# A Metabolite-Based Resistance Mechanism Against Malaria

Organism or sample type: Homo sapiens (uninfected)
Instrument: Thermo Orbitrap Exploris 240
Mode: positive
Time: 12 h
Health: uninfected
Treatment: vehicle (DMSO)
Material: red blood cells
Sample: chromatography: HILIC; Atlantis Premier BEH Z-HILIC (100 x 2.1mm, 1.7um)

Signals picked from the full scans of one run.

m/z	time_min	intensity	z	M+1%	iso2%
244.1176	0.90	1.5e5	-	-	-
633.2542	0.90	1.3e5	-	-	-
592.3713	0.90	1.3e5	-	-	-
405.1649	0.90	1.2e5	-	-	-
312.2012	0.90	1.2e5	-	-	-
636.3974	0.90	9.7e4	-	-	-
440.3727	0.90	8.5e4	-	-	-
155.1065	0.90	7.9e4	-	-	-
298.1856	0.92	6.2e5	-	-	-
270.1908	0.92	6.0e5	-	-	-
450.3782	0.92	5.7e5	-	-	-
370.2947	0.92	4.0e5	-	-	-
326.2168	0.92	3.6e5	-	-	-
253.1642	0.92	2.9e5	-	-	-
254.1595	0.92	2.9e5	-	-	-
346.3311	0.92	2.8e5	-	-	-
696.4364	0.92	2.4e5	-	-	-
401.2613	0.92	2.3e5	-	-	-
423.2745	0.92	2.1e5	-	-	-
214.1071	0.92	2.1e5	-	-	-
423.1757	0.92	1.8e5	-	-	-
494.4042	0.92	1.7e5	-	-	-
421.2590	0.92	1.3e5	-	-	-
467.3004	0.92	9.6e4	-	-	-
440.3363	0.93	5.9e5	-	-	-
652.4104	0.93	5.6e5	-	-	-
193.1431	0.93	5.2e5	-	-	-
244.2631	0.93	4.4e5	-	-	-
223.1537	0.93	4.3e5	-	-	-
226.1646	0.93	3.8e5	-	-	-
438.3208	0.93	3.6e5	-	-	-
288.2892	0.93	2.9e5	-	-	-
464.3362	0.93	2.8e5	-	-	-
347.1233	0.93	2.7e5	-	-	-
238.1646	0.93	2.6e5	-	-	-
442.3519	0.93	2.5e5	-	-	-
363.1545	0.93	2.3e5	-	-	-
694.4209	0.93	2.0e5	2	58	-
544.2284	0.93	2.0e5	-	-	-
200.0914	0.93	1.7e5	-	-	-
349.1389	0.93	1.5e5	-	-	-
716.4337	0.93	1.5e5	-	-	-
379.1494	0.93	1.3e5	-	-	-
232.1179	0.93	9.8e4	-	-	-
243.2063	0.95	6.0e5	-	-	-
321.1305	0.95	6.0e5	-	-	-
282.1907	0.95	5.3e5	-	-	-
260.1853	0.95	5.0e5	-	-	-
316.2113	0.95	4.9e5	-	-	-
508.3751	0.95	4.4e5	-	-	-
139.1228	0.95	4.0e5	-	-	-
89.0595	0.95	3.9e5	-	-	-
188.1278	0.95	3.7e5	-	-	-
177.1118	0.95	3.7e5	-	-	-
170.1173	0.95	3.6e5	-	-	-
258.0968	0.95	3.4e5	-	-	-
319.1283	0.95	3.2e5	-	-	-
122.0962	0.95	3.1e5	-	-	-
606.3689	0.95	3.0e5	2	80	-
650.3949	0.95	2.8e5	-	-	-
672.4076	0.95	2.8e5	2	41	-
628.3815	0.95	2.8e5	2	72	-
584.3554	0.95	2.8e5	2	49	-
327.2010	0.95	2.8e5	-	-	-
546.3529	0.95	2.8e5	-	-	-
286.2009	0.95	2.7e5	-	-	-
228.2319	0.95	2.6e5	-	-	-
552.4012	0.95	2.6e5	-	-	-
186.2213	0.95	2.4e5	-	-	-
562.3424	0.95	2.4e5	-	-	-
171.1853	0.95	2.3e5	-	-	-
328.2325	0.95	2.2e5	-	-	-
314.1804	0.95	2.2e5	-	-	-
125.1071	0.95	2.0e5	-	-	-
288.2165	0.95	1.7e5	-	-	-
332.2426	0.95	1.3e5	-	-	-
158.1537	0.95	8.2e4	-	-	-
194.1172	0.96	5.7e5	-	-	-
133.0857	0.96	3.7e5	-	-	-
186.9806	0.96	3.6e5	-	-	-
181.9879	0.96	3.1e5	-	-	-
182.9848	0.96	3.0e5	-	-	-
185.9830	0.96	2.5e5	-	-	-
184.1440	0.96	2.5e5	-	-	-
243.2790	0.96	2.0e5	-	-	-
794.6435	0.96	1.5e5	-	-	-
125.9860	0.96	1.5e5	-	-	-
141.9583	0.96	8.4e4	-	-	-
100.1118	0.98	2.6e5	-	-	-
97.0758	0.98	2.2e5	-	-	-
98.0710	0.98	7.1e4	-	-	-
890.5294	0.99	2.1e5	-	-	-
852.1377	0.99	1.3e5	-	-	-
890.6464	1.01	5.8e5	-	-	-
797.0002	1.01	5.7e5	-	-	-
841.1662	1.01	5.6e5	-	-	-
796.9476	1.01	5.2e5	-	-	-
890.7640	1.01	5.1e5	-	-	-
797.3162	1.01	5.1e5	-	-	-
890.8229	1.01	4.6e5	-	-	-
757.2507	1.01	4.6e5	-	-	-
841.4998	1.01	4.2e5	-	-	-
796.8947	1.01	3.9e5	-	-	-
890.8819	1.01	3.9e5	-	-	-
841.5555	1.01	3.7e5	-	-	-
757.3516	1.01	3.3e5	-	-	-
757.2999	1.01	3.2e5	-	-	-
757.2001	1.01	3.2e5	-	-	-
757.1004	1.01	3.0e5	-	-	-
757.4013	1.01	3.0e5	-	-	-
841.1102	1.01	2.9e5	2	52	-
757.1503	1.01	2.9e5	-	-	-
890.5879	1.01	2.8e5	-	-	-
890.9410	1.01	2.7e5	-	-	-
891.0000	1.01	2.5e5	-	-	-
796.8419	1.01	2.5e5	1	41	-
757.5011	1.01	2.0e5	-	-	-
891.0576	1.01	1.8e5	-	-	-
721.3338	1.01	1.7e5	-	-	-
799.3685	1.01	1.5e5	-	-	-
890.4698	1.01	1.5e5	-	-	-
225.1263	1.01	1.1e5	-	-	-
799.8413	1.01	9.3e4	-	-	-
843.4995	1.01	9.2e4	-	-	-
852.3051	1.01	8.7e4	-	-	-
757.6002	1.01	8.5e4	-	-	-
891.1167	1.01	7.9e4	-	-	-
243.1825	1.01	6.8e4	-	-	-
151.0962	1.03	5.8e5	1	7	-
173.0781	1.03	4.7e5	-	-	-
890.7046	1.03	4.5e5	-	-	-
118.0860	1.03	2.9e5	-	-	-
261.1111	1.03	2.5e5	-	-	-
168.1227	1.03	1.7e5	-	-	-
189.0520	1.03	1.7e5	-	-	-
277.0850	1.03	1.3e5	-	-	-
841.6674	1.03	1.3e5	-	-	-
721.2864	1.03	1.3e5	-	-	-
203.1081	1.03	1.0e5	-	-	-
90.0911	1.04	1.4e5	-	-	-
328.2131	1.04	8.9e4	-	-	-
195.1172	1.04	7.6e4	-	-	-
150.0547	1.06	4.6e5	1	10	-
284.1871	1.06	4.4e5	1	12	-
113.1071	1.06	2.4e5	-	-	-
283.1906	1.06	1.1e5	-	-	-
202.1415	1.06	6.9e4	-	-	-
196.1540	1.09	1.8e5	1	11	-
388.3164	1.12	8.2e4	-	-	-
81.0168	1.13	4.9e5	-	-	-
196.1258	1.15	4.3e5	-	-	-
232.1540	1.15	9.1e4	-	-	-
113.1071	1.18	2.7e5	-	-	-
375.3211	1.18	2.4e5	-	-	-
139.1227	1.18	1.8e5	1	11	-
75.0996	1.20	2.4e5	-	-	-
240.1610	1.20	1.2e5	-	-	-
123.0550	1.21	6.1e5	-	-	-
88.0755	1.21	3.0e5	-	-	-
171.1489	1.21	2.4e5	-	-	-
98.0962	1.21	1.4e5	-	-	-
115.1227	1.23	1.6e5	-	-	-
112.0948	1.23	7.3e4	-	-	-
175.0863	1.24	1.5e5	1	17	-
60.0442	1.27	3.5e5	-	-	-
97.0394	1.27	3.4e5	-	-	-
364.3415	1.30	1.0e5	-	-	-
708.5100	1.32	3.8e5	1	46	14
253.2634	1.35	1.3e5	1	20	-
310.2219	1.35	1.0e5	-	-	-
343.3313	1.35	9.2e4	-	-	-
352.2323	1.35	8.7e4	-	-	-
432.2796	1.36	1.5e5	-	-	-
476.3058	1.36	1.0e5	-	-	-
520.3316	1.36	8.1e4	1	29	-
344.2273	1.38	3.0e5	1	14	-
393.1650	1.38	2.9e5	1	20	-
388.2535	1.38	2.6e5	1	18	-
287.0803	1.38	2.0e5	1	14	-
198.0757	1.38	1.9e5	-	-	-
328.2324	1.38	1.9e5	-	-	-
228.2682	1.38	9.8e4	-	-	-
386.3259	1.40	5.7e5	-	-	-
398.3258	1.40	5.3e5	-	-	-
414.3571	1.40	5.0e5	1	24	-
318.2997	1.40	4.7e5	1	17	-
170.1173	1.40	4.5e5	-	-	-
212.0914	1.40	4.1e5	1	11	-
654.1315	1.40	3.1e5	-	-	-
283.1747	1.40	3.0e5	1	13	-
188.1278	1.40	2.4e5	-	-	-
412.3414	1.40	1.8e5	-	-	-
210.1097	1.40	1.6e5	-	-	-
315.1334	1.40	1.5e5	1	19	-
370.2945	1.40	1.1e5	-	-	-
528.2331	1.40	9.0e4	-	-	-
272.2581	1.40	8.5e4	-	-	-
450.3570	1.40	8.4e4	-	-	-
214.2526	1.40	7.2e4	-	-	-
564.3577	1.40	6.6e4	-	-	-
